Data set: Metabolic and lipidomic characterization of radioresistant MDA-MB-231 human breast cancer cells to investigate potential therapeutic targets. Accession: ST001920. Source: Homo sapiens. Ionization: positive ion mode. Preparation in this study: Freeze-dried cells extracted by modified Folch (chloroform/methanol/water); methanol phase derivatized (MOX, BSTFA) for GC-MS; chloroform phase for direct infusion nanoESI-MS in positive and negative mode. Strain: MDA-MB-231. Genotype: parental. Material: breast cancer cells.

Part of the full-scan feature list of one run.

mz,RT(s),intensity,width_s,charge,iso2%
1039.6,103,1.6e4,7,-,-
586.2,103,1.5e4,7,-,-
733.5,103,2.9e4,3,-,-
577.0,103,2.4e4,4,-,-
562.8,103,2.4e4,1,-,-
772.4,103,2.0e4,2,-,-
766.4,103,2.0e4,2,-,-
986.2,103,1.8e4,13,-,-
781.9,103,1.7e4,4,-,-
792.3,103,1.6e4,4,-,-
816.8,103,2.6e4,3,-,-
623.2,103,1.7e4,10,-,-
679.9,103,1.7e4,2,-,-
615.3,103,1.5e4,2,-,-
606.7,103,1.9e4,3,-,-
585.1,103,1.9e4,7,-,-
1036.5,103,1.7e4,13,-,-
1033.2,103,1.7e4,1,1,-
616.2,103,1.5e4,4,-,-
1039.2,103,1.5e4,1,-,-
592.8,103,2.9e4,12,-,-
985.3,103,2.4e4,4,-,-
790.4,103,2.2e4,3,-,-
798.9,103,2.1e4,8,-,-
684.1,103,2.0e4,3,-,-
606.6,103,1.7e4,6,-,-
746.5,103,2.9e4,7,-,-
585.1,103,2.2e4,5,-,-
626.7,103,2.2e4,1,-,-
641.1,103,2.2e4,12,-,-
807.2,103,1.9e4,4,-,-
796.4,103,1.7e4,8,-,-
776.5,103,1.6e4,3,1,-
1009.3,104,3.1e4,16,-,-
815.1,104,2.5e4,2,-,-
706.7,104,1.9e4,1,-,-
680.9,104,1.8e4,1,-,-
730.5,104,1.7e4,3,1,-
718.8,104,1.6e4,1,-,-
1038.5,104,1.6e4,1,-,-
